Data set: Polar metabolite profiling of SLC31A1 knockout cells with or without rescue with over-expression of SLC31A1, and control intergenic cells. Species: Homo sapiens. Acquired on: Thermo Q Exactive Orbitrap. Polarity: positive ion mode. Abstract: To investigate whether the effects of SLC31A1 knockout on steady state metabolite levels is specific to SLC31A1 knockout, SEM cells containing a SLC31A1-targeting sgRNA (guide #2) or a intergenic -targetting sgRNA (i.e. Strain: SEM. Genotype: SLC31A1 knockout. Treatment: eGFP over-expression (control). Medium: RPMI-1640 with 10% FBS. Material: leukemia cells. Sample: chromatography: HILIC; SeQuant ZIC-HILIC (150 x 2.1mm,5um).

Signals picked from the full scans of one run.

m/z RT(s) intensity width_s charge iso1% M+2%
361.183 568 5.9e6 13 1 14 -
116.034 568 2.8e6 13 1 6 -
104.071 570 1.9e7 6 - - -
90.055 570 1.2e7 13 1 3 -
86.060 570 4.0e6 6 - - -
146.980 570 3.1e6 43 - - -
473.120 570 2.8e6 13 1 18 -
104.107 574 1.9e7 18 - - -
95.060 574 1.2e7 19 1 6 -
112.087 574 5.1e6 22 - - -
116.071 574 3.6e6 21 - - -
190.071 574 2.7e6 11 1 9 -
104.071 576 3.3e7 13 1 4 -
118.086 576 1.1e7 14 1 5 -
87.044 576 6.2e6 13 1 6 -
86.060 576 5.5e6 10 1 4 -
144.982 579 6.9e6 22 1 4 -
189.087 579 2.7e6 13 1 10 -
132.102 581 1.7e7 21 1 5 -
114.091 581 9.8e6 19 1 7 -
74.096 581 7.1e6 42 - - -
298.097 581 5.4e6 11 1 11 5
399.145 582 6.9e7 10 1 16 5
131.118 582 1.5e7 19 1 7 -
250.093 582 2.7e6 10 - - -
161.128 584 2.8e6 14 - - -
76.039 586 3.2e6 16 - - -
106.050 587 9.3e6 14 - - -
216.063 587 9.1e6 11 - - -
395.161 587 3.3e6 19 - - -
222.029 587 3.1e6 16 - - -
84.044 589 1.8e7 8 - - -
185.071 590 9.3e6 19 - - -
184.089 590 2.8e6 18 - - -
148.066 590 2.6e6 13 - - -
148.060 592 4.0e8 14 1 6 1
130.050 592 1.1e8 14 1 5 1
102.055 592 1.7e7 11 1 5 -
339.108 592 1.4e7 14 1 11 -
427.106 592 1.3e7 14 1 12 -
184.084 592 8.8e6 13 - - -
156.042 592 7.5e6 14 - - -
184.007 592 6.0e6 11 - - -
154.074 592 3.7e6 13 - - -
184.142 592 3.1e6 14 - - -
389.121 592 3.0e6 13 - - -
184.073 594 3.3e9 18 1 5 1
367.139 594 3.7e8 11 1 11 2
84.044 594 1.9e7 8 1 6 -
125.000 594 1.5e7 16 - - -
550.206 594 8.6e6 8 1 18 -
98.984 594 4.1e6 16 - - -
148.054 594 3.1e6 11 - - -
86.096 594 2.7e6 13 - - -
184.080 595 1.6e7 16 - - -
184.139 595 5.4e6 18 - - -
262.051 597 6.3e7 25 1 4 4
206.055 597 2.0e7 19 - - -
184.060 597 4.1e6 21 - - -
184.005 597 3.9e6 14 - - -
184.092 597 3.4e6 10 - - -
184.053 597 3.1e6 13 - - -
131.118 600 1.1e7 19 - - -
688.136 602 6.6e6 11 1 28 14
176.103 602 3.6e6 16 - - -
125.071 602 3.4e6 22 - - -
159.076 602 3.0e6 16 - - -
508.073 603 9.7e6 14 1 15 9
74.096 603 6.4e6 10 - - -
527.052 603 3.7e6 14 1 25 9
505.069 605 1.6e8 14 1 20 8
98.984 605 3.8e6 11 - - -
184.066 606 3.5e6 10 - - -
306.075 606 2.7e6 13 1 12 -
132.102 608 1.4e7 104 1 7 -
173.021 608 6.0e6 13 - - -
428.037 609 2.9e7 13 1 12 3
250.092 611 8.0e6 13 1 11 -
489.115 613 5.1e6 13 1 16 3
118.086 613 4.1e6 6 - - -
147.076 613 3.8e6 58 - - -
120.065 614 3.2e6 11 - - -
166.071 617 8.7e7 16 1 5 1
245.113 617 8.8e6 14 1 12 -
608.089 617 6.0e6 14 1 17 6
204.087 619 3.2e6 16 1 10 5
185.056 622 3.8e6 13 1 9 -
146.165 624 5.0e6 19 1 7 -
156.077 624 3.2e6 34 1 7 -
231.098 632 7.4e6 14 1 10 -
74.096 633 9.2e6 109 1 4 -
118.086 633 4.9e6 154 - - -
188.176 635 7.5e6 46 1 10 -
124.087 635 2.7e6 94 - - -
142.026 638 4.1e6 13 - - -
154.097 643 6.5e6 48 1 9 -
263.124 643 4.3e6 16 1 12 -
336.023 646 3.7e6 14 1 16 9
130.050 651 6.2e6 18 - - -
184.048 654 4.2e6 11 1 3 -
104.071 654 3.8e6 120 - - -
171.113 656 4.2e6 261 1 9 -
706.084 658 5.2e6 24 - - -
617.949 658 4.5e6 26 - - -
618.074 658 4.3e6 27 - - -
705.941 658 3.5e6 24 1 13 -
617.824 658 3.4e6 27 2 59 -
618.200 658 3.3e6 24 - - -
212.095 659 3.4e7 33 1 7 -
706.227 659 5.1e6 24 - - -
136.062 661 1.2e7 13 - - -
508.003 665 7.9e7 14 1 12 3
529.972 665 2.5e7 14 1 24 15
570.999 665 1.3e7 14 1 25 15
706.370 665 3.4e6 27 1 5 9
405.010 670 5.9e6 13 1 10 -
422.036 670 3.5e6 14 1 11 -
136.062 672 2.1e7 11 - - -
180.050 675 3.8e6 11 1 5 -
291.130 677 9.8e6 11 1 10 -
247.094 677 3.9e6 21 1 11 -
203.150 683 5.9e6 19 1 9 -
140.082 683 4.5e6 37 1 6 -
159.040 683 2.7e6 13 1 6 -
177.051 685 1.7e7 11 1 6 1
199.033 685 1.5e7 11 1 5 1
134.045 685 1.3e7 13 1 6 -
709.792 685 5.8e6 37 1 8 -
305.098 686 9.9e6 13 1 12 2
327.080 686 9.9e6 13 1 12 2
709.936 686 7.4e6 38 1 4 -
710.222 686 5.7e6 34 - - -
827.923 686 4.0e6 37 3 142 -
710.079 688 7.6e6 40 1 4 -
828.090 688 5.6e6 37 3 76 -
362.120 688 4.7e6 14 1 14 3
710.365 688 3.6e6 38 1 7 -
350.156 688 3.4e6 14 1 13 -
242.642 689 1.1e7 18 2 25 -
157.170 691 1.0e7 58 1 10 -
277.103 693 4.1e6 13 1 12 -
613.160 718 6.7e6 13 1 23 9
123.040 718 2.8e6 16 1 4 14
263.087 725 2.7e6 13 1 11 -
484.976 728 6.3e6 15 1 11 3
502.003 728 4.3e6 15 1 10 4
506.944 728 2.6e6 16 1 24 16
444.032 730 2.7e6 16 1 12 3
189.160 734 3.7e6 19 1 9 -
483.992 747 4.2e6 13 1 10 4
328.075 756 1.8e7 11 1 11 2
306.093 756 1.6e7 11 1 11 2
116.071 756 6.6e6 18 1 6 -
133.097 756 5.8e6 16 1 5 -
263.087 756 3.6e6 11 1 9 -
344.049 756 3.4e6 11 1 12 7
351.151 756 2.6e6 13 1 14 -
146.165 764 7.2e6 28 1 7 -
144.102 767 3.9e6 15 1 8 -
161.128 770 1.0e7 19 1 8 1
523.998 785 6.3e6 13 1 11 3
246.181 808 3.9e6 21 1 10 -
74.096 811 6.2e6 15 - - -
218.186 813 2.8e6 60 1 11 -
147.113 816 7.1e6 11 - - -
155.127 821 1.2e7 18 - - -
147.113 821 7.7e6 8 1 7 -
137.103 821 5.9e6 18 - - -
130.086 821 4.5e6 18 1 6 -
118.086 822 4.0e6 45 - - -
322.077 824 2.2e7 11 1 12 2
344.059 824 2.1e7 11 1 13 2
367.135 824 7.9e6 11 1 14 3
360.033 824 3.6e6 11 1 12 5
100.087 843 2.7e6 45 - - -
175.119 850 3.2e8 23 1 7 -
176.116 850 4.1e6 24 - - -
158.092 850 2.8e6 24 1 7 -
185.127 851 6.0e7 24 - - -
184.124 851 2.9e6 24 - - -
74.096 856 6.9e6 41 - - -
118.086 856 4.2e6 24 - - -
127.098 864 2.6e6 31 1 7 -
74.096 881 5.6e6 29 - - -
118.086 886 4.2e6 49 - - -
74.096 954 6.2e6 69 - - -
118.086 954 4.3e6 98 - - -
74.096 977 5.0e6 15 - - -
74.096 984 6.4e6 23 - - -
74.096 987 4.8e6 5 - - -
72.081 1012 3.4e6 159 - - -
74.096 1026 5.1e6 51 - - -
128.953 1049 5.5e6 10 - - -
118.086 1051 3.8e6 28 - - -
72.081 1054 4.4e6 58 - - -
89.107 1054 3.9e6 124 1 6 -
146.165 1056 2.0e7 112 1 0 -
74.096 1056 4.6e6 10 - - -
128.957 1067 3.0e6 27 - - -
128.948 1067 2.8e6 13 - - -
234.077 1070 2.8e6 29 - - -
314.903 1072 2.2e7 22 1 3 2
208.938 1072 2.2e7 24 1 2 1
420.867 1072 1.2e7 21 1 4 4
592.803 1072 1.1e7 19 1 6 6
698.767 1072 3.7e6 19 1 9 11
742.757 1072 2.7e6 17 1 13 -
128.953 1073 4.8e8 27 1 1 1
274.910 1073 1.4e8 24 1 2 2
234.918 1073 1.4e8 24 1 3 -
340.882 1073 7.0e7 22 1 4 2
168.946 1073 5.3e7 27 1 1 -
380.874 1073 5.2e7 21 1 4 3
446.846 1073 3.6e7 21 1 5 3
486.839 1073 2.7e7 21 1 5 -
552.811 1073 2.4e7 17 1 6 3
318.900 1073 1.7e7 24 1 4 2
424.864 1073 1.4e7 22 1 5 -
402.882 1073 1.3e7 22 1 5 -
658.775 1073 1.0e7 17 1 9 5
636.793 1073 8.5e6 17 1 7 5
530.829 1073 8.5e6 21 1 7 4
354.895 1073 8.1e6 21 1 3 -
252.928 1073 7.5e6 24 - - -
508.847 1073 7.5e6 21 - - -
296.918 1073 5.8e6 24 1 6 3
614.811 1073 5.8e6 21 - - -
358.892 1073 5.7e6 22 - - -
592.829 1073 5.5e6 19 1 9 4
486.865 1073 5.4e6 22 1 8 5
764.739 1073 5.2e6 17 1 7 5
720.775 1073 4.6e6 17 1 11 6
676.811 1073 4.3e6 19 1 10 8
654.829 1073 3.6e6 21 1 11 -
804.759 1073 3.5e6 17 1 11 -
782.776 1073 3.3e6 17 1 10 -
826.740 1073 2.8e6 17 1 12 -
128.948 1075 3.8e6 22 - - -
570.847 1077 5.1e6 22 1 8 -
698.794 1077 4.0e6 19 1 11 -
128.958 1077 3.4e6 27 - - -
464.883 1078 4.5e6 22 1 7 -
396.849 1088 7.9e6 10 1 3 7
462.820 1088 3.9e6 10 1 6 7
502.813 1088 2.8e6 10 - - -
250.892 1089 2.2e7 11 1 3 7
290.884 1089 1.9e7 10 1 2 6
356.856 1089 9.2e6 10 1 4 6
224.912 1089 3.9e6 10 - - -
330.877 1089 2.7e6 10 - - -
144.927 1091 8.6e7 13 1 1 8
184.920 1091 1.0e7 13 1 2 7
372.830 1091 4.3e6 10 1 4 16
412.822 1091 3.5e6 10 - - -
118.086 1091 2.6e6 10 - - -
306.858 1092 9.2e6 10 1 3 13
266.865 1094 1.4e7 11 1 3 14
94.930 1094 1.3e7 6 - - -
78.956 1094 9.0e6 16 - - -
200.894 1094 7.9e6 13 1 2 15
388.804 1094 3.0e6 10 1 4 22
322.832 1096 6.5e6 10 1 2 20
160.901 1097 6.7e7 18 1 1 15
282.839 1097 1.1e7 13 1 2 21
338.806 1097 3.9e6 13 1 3 27
298.813 1099 7.7e6 15 1 2 27
216.868 1099 5.0e6 16 1 2 22
176.875 1104 4.3e7 18 1 1 22
94.930 1104 1.8e7 11 - - -
96.928 1104 2.8e6 21 - - -
314.787 1104 2.8e6 13 - - -
250.051 1107 3.7e6 34 1 7 8
118.086 1109 3.4e6 21 - - -
144.927 1115 4.1e6 21 - - -
74.096 1125 2.9e6 47 - - -
118.086 1140 3.8e6 38 - - -
74.096 1148 3.2e6 13 - - -
128.953 1163 3.6e6 23 - - -
74.096 1183 3.2e6 35 - - -
